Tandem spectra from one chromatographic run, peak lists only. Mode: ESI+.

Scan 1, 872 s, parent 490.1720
BIG PEAKS [above 20% of base peak]: 448.162, 449.165 | MID-SIZE PEAKS [5-20%]: 292.979, 305.989, 406.149, 430.154, 432.132, 450.161 | SMALL PEAKS [below 5%]: 141.982, 266.977, 290.999

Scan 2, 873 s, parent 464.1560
BIG PEAKS [above 20% of base peak]: 292.980, 305.988, 390.083, 446.147, 447.150 | MID-SIZE PEAKS [5-20%]: 169.977, 220.989, 250.947, 252.959, 291.973, 293.989, 294.982, 306.995, 307.983, 320.006, 334.016, 348.036, 362.052, 376.069, 404.099, 448.146 | SMALL PEAKS [below 5%]: 141.982, 224.967, 251.952, 345.155, 378.068, 391.084, 420.165

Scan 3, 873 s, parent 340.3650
BIG PEAKS [above 20% of base peak]: 88.079, 102.097, 340.363 | MID-SIZE PEAKS [5-20%]: 71.050, 71.089, 74.064, 80.059, 83.090, 93.073, 97.069, 97.106, 106.075, 107.095, 116.110, 121.101, 122.069, 173.058 | SMALL PEAKS [below 5%]: 67.060, 69.071, 74.059, 91.062, 101.080, 110.105, 116.094, 123.034, 125.099, 128.123, 133.017, 133.083, 135.123, 137.108, 159.111, 251.952, 296.305, 305.176, 323.261

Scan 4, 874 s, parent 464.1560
BIG PEAKS [above 20% of base peak]: 292.980, 305.989, 446.147, 447.148 | MID-SIZE PEAKS [5-20%]: 169.976, 251.951, 252.961, 291.972, 293.985, 294.978, 306.992, 320.002, 334.019, 345.151, 348.037, 362.049, 376.067, 390.083, 391.079, 404.102, 448.143 | SMALL PEAKS [below 5%]: 141.982, 220.991, 253.956, 307.983, 363.051, 377.074, 378.066

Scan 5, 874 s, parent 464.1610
BIG PEAKS [above 20% of base peak]: 292.981, 305.988, 446.147, 447.150 | MID-SIZE PEAKS [5-20%]: 141.984, 169.978, 220.990, 252.960, 291.974, 293.986, 306.988, 307.986, 320.006, 334.019, 345.152, 348.038, 362.050, 376.071, 390.083, 404.098, 448.143 | SMALL PEAKS [below 5%]: 250.945, 251.953, 294.984, 428.140

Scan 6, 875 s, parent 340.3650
BIG PEAKS [above 20% of base peak]: 88.079, 102.096, 116.111, 340.363 | MID-SIZE PEAKS [5-20%]: 69.074, 79.059, 81.072, 200.200 | SMALL PEAKS [below 5%]: 74.066, 83.074, 83.089, 85.106, 86.065, 89.081, 91.059, 95.085, 98.005, 100.083, 107.052, 112.068, 119.082, 129.071, 144.142, 148.111, 158.151, 163.159, 172.174, 186.193, 213.117, 224.976, 235.080, 243.258, 278.989, 306.991, 320.005, 324.273

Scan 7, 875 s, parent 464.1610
BIG PEAKS [above 20% of base peak]: 252.960, 292.979, 293.985, 305.989, 390.083, 446.146, 447.150 | MID-SIZE PEAKS [5-20%]: 169.977, 250.946, 251.953, 291.971, 294.979, 306.994, 307.985, 320.001, 334.020, 345.152, 348.036, 362.051, 376.067, 404.101, 448.143 | SMALL PEAKS [below 5%]: 98.008, 220.987, 222.951, 349.040, 363.050, 391.092, 407.092

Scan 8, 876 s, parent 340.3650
BIG PEAKS [above 20% of base peak]: 88.078, 93.075, 102.093, 340.369 | MID-SIZE PEAKS [5-20%]: 71.091, 81.074, 83.083, 83.092, 96.093, 97.067, 98.103, 109.107, 116.104, 130.127, 131.084, 135.048, 312.333 | SMALL PEAKS [below 5%]: 73.089, 79.054, 80.057, 83.052, 86.105, 100.082, 119.094, 122.097, 124.116, 141.076, 142.977, 148.103, 153.025, 160.131, 172.175, 199.156, 220.123, 299.078, 327.784

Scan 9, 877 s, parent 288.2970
BIG PEAKS [above 20% of base peak]: 70.069, 88.080, 106.088, 288.299 | MID-SIZE PEAKS [5-20%]: 91.051, 107.093, 149.139, 164.050, 174.131, 226.259, 270.285 | SMALL PEAKS [below 5%]: 85.102, 89.083, 96.083, 102.101, 103.053, 104.023, 140.151, 142.065, 143.974, 167.997, 232.082, 250.993, 251.017

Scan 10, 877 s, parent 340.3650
BIG PEAKS [above 20% of base peak]: 74.064, 88.081, 97.066, 340.364 | MID-SIZE PEAKS [5-20%]: 68.061, 75.067, 77.041, 79.058, 88.093, 91.059, 93.068, 94.062, 97.102, 102.096, 105.073, 108.088, 118.068, 119.086, 121.106, 124.094, 125.137, 132.070, 135.124, 149.113, 149.132, 162.059, 185.087, 185.138, 225.146, 228.244, 234.997, 254.251, 265.123, 266.980, 282.127 | SMALL PEAKS [below 5%]: 69.072

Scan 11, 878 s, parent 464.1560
BIG PEAKS [above 20% of base peak]: 292.980, 293.983, 305.987, 446.146 | MID-SIZE PEAKS [5-20%]: 169.976, 220.990, 251.951, 252.960, 291.975, 294.981, 306.994, 307.984, 320.002, 334.019, 345.152, 348.038, 362.054, 376.068, 390.083, 404.102, 447.147, 448.143 | SMALL PEAKS [below 5%]: 141.981, 224.964, 250.947, 254.962, 295.973, 349.041, 377.067, 391.084

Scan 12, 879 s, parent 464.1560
BIG PEAKS [above 20% of base peak]: 292.980, 305.988, 446.148, 447.153 | MID-SIZE PEAKS [5-20%]: 169.978, 220.990, 251.952, 252.961, 291.972, 293.984, 294.977, 306.992, 320.003, 334.021, 345.149, 348.035, 362.052, 376.068, 390.083, 404.098, 448.145 | SMALL PEAKS [below 5%]: 141.981, 224.967, 250.948, 307.985, 377.069, 391.084, 428.141

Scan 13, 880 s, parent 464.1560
BIG PEAKS [above 20% of base peak]: 292.979, 305.988, 446.147 | MID-SIZE PEAKS [5-20%]: 169.978, 220.985, 251.952, 252.961, 291.975, 293.984, 294.976, 306.995, 320.005, 334.018, 348.035, 362.053, 376.066, 390.083, 404.098, 447.150, 448.147 | SMALL PEAKS [below 5%]: 141.978, 307.987, 345.149, 363.052, 391.086, 405.098, 428.135

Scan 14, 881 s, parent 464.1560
BIG PEAKS [above 20% of base peak]: 292.979, 305.987, 446.145, 447.150 | MID-SIZE PEAKS [5-20%]: 250.944, 252.961, 291.972, 293.984, 294.983, 306.992, 320.004, 334.021, 345.154, 348.037, 362.050, 376.066, 390.084, 404.095, 448.144 | SMALL PEAKS [below 5%]: 141.981, 169.978, 220.992, 251.950, 264.991, 307.988, 379.134, 392.075

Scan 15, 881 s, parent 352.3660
BIG PEAKS [above 20% of base peak]: 86.099, 352.364 | SMALL PEAKS [below 5%]: 87.102, 142.128, 156.143

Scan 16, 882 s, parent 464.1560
BIG PEAKS [above 20% of base peak]: 252.960, 292.981, 293.985, 305.989, 446.146, 447.150 | MID-SIZE PEAKS [5-20%]: 141.983, 169.977, 220.988, 250.947, 251.952, 291.971, 294.977, 306.992, 320.007, 348.037, 362.051, 376.067, 377.068, 390.083, 392.077, 404.099, 448.146 | SMALL PEAKS [below 5%]: 224.962, 262.982, 275.974, 334.025, 345.158, 349.038, 378.067, 405.099, 406.091, 418.151, 448.170

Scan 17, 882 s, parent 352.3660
BIG PEAKS [above 20% of base peak]: 86.100, 352.364 | SMALL PEAKS [below 5%]: 84.084, 87.104, 112.079, 140.110, 142.124, 156.142, 170.156

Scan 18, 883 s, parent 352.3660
BIG PEAKS [above 20% of base peak]: 86.100, 352.364 | SMALL PEAKS [below 5%]: 84.084, 87.102, 140.111, 142.126, 156.141

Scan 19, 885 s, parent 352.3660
BIG PEAKS [above 20% of base peak]: 86.100, 352.364 | SMALL PEAKS [below 5%]: 142.125, 156.145, 157.147, 212.012

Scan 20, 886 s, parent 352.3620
BIG PEAKS [above 20% of base peak]: 86.100, 352.363 | SMALL PEAKS [below 5%]: 71.088, 84.084, 87.104, 97.048, 109.100, 112.079, 122.987, 211.125, 212.013, 238.105, 238.213, 270.062, 285.900

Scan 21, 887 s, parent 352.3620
BIG PEAKS [above 20% of base peak]: 86.101, 352.364 | SMALL PEAKS [below 5%]: 71.090, 95.085, 105.959, 106.052, 142.128, 156.142, 170.160, 212.012, 213.009, 229.049, 254.097, 294.071

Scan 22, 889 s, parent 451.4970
BIG PEAKS [above 20% of base peak]: 292.976, 305.985, 376.070, 392.097 | MID-SIZE PEAKS [5-20%]: 69.075, 71.087, 92.062, 93.071, 97.107, 141.981, 169.974, 224.965, 252.960, 264.960, 264.985, 291.093, 293.988, 294.979, 306.003, 306.985, 320.007, 334.017, 350.074, 350.092, 351.082, 377.088, 390.074, 393.103, 418.113 | SMALL PEAKS [below 5%]: 69.051, 163.071, 291.980, 350.100, 350.275, 411.028, 418.081

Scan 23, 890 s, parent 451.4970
BIG PEAKS [above 20% of base peak]: 290.999, 291.975, 292.981, 376.065, 392.100, 404.089 | MID-SIZE PEAKS [5-20%]: 80.063, 81.074, 83.088, 97.103, 109.107, 111.123, 141.988, 168.965, 209.120, 293.987, 294.007, 295.984, 297.052, 305.983, 332.999, 335.021, 336.015, 361.305, 374.091, 375.078, 377.067, 378.058, 390.110, 393.100, 394.092, 418.078, 420.079, 423.995, 430.079, 446.114

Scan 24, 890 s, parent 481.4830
BIG PEAKS [above 20% of base peak]: 88.079, 240.239, 242.253 | MID-SIZE PEAKS [5-20%]: 241.242 | SMALL PEAKS [below 5%]: 212.241, 252.241

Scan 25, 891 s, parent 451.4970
BIG PEAKS [above 20% of base peak]: 292.984, 376.069, 392.098 | MID-SIZE PEAKS [5-20%]: 69.074, 83.090, 86.109, 97.102, 97.111, 109.102, 133.999, 194.110, 206.998, 219.211, 233.001, 245.025, 247.152, 250.947, 252.751, 252.968, 264.049, 291.001, 294.978, 305.985, 307.008, 309.006, 320.002, 348.030, 350.081, 360.334, 377.085, 378.064, 393.103, 394.086, 406.125, 418.058, 418.114

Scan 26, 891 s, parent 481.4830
BIG PEAKS [above 20% of base peak]: 88.079, 240.238, 242.253 | MID-SIZE PEAKS [5-20%]: 241.242 | SMALL PEAKS [below 5%]: 243.256, 252.234

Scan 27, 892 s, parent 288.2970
BIG PEAKS [above 20% of base peak]: 70.069, 88.079, 102.096, 106.090, 288.294 | MID-SIZE PEAKS [5-20%]: 86.094, 140.152, 152.060, 165.120, 166.979, 178.971, 270.293 | SMALL PEAKS [below 5%]: 69.075, 71.092, 85.107, 87.868, 89.080, 90.078, 105.039, 107.088, 120.076, 124.090, 133.011, 134.982, 135.027, 147.089, 162.142, 188.078, 192.979, 206.999, 245.266, 250.960, 251.052, 258.096, 269.270, 270.267

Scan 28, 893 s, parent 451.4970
BIG PEAKS [above 20% of base peak]: 97.106, 252.969, 292.982, 294.978, 334.017, 350.092, 376.067, 377.067, 392.096 | MID-SIZE PEAKS [5-20%]: 81.076, 88.076, 91.062, 109.095, 109.104, 111.119, 135.120, 184.214, 222.225, 236.952, 251.944, 264.988, 291.979, 293.986, 304.107, 305.012, 306.992, 319.995, 336.008, 364.105, 378.054, 385.027, 404.099, 418.070, 428.088, 435.227, 442.074

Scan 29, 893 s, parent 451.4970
BIG PEAKS [above 20% of base peak]: 293.985, 376.068, 392.096 | MID-SIZE PEAKS [5-20%]: 66.048, 70.067, 83.092, 98.107, 168.973, 208.005, 209.115, 211.020, 223.956, 224.965, 250.932, 250.955, 256.263, 291.970, 292.979, 297.058, 306.992, 320.003, 321.019, 324.276, 325.022, 334.022, 350.098, 351.109, 367.018, 373.045, 376.124, 390.069, 394.082, 404.101, 418.100, 421.100, 428.065

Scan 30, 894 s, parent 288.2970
BIG PEAKS [above 20% of base peak]: 70.069, 88.079, 106.090 | MID-SIZE PEAKS [5-20%]: 68.057, 91.055, 178.967, 249.989, 250.973, 270.288, 271.296, 288.296 | SMALL PEAKS [below 5%]: 60.049, 80.047, 84.046, 86.066, 95.131, 102.091, 130.967, 132.079, 135.086, 151.125, 153.005, 167.859, 179.005, 194.964, 197.062, 204.101, 207.007, 222.951, 227.266, 248.251, 260.145, 261.106, 270.981, 272.046
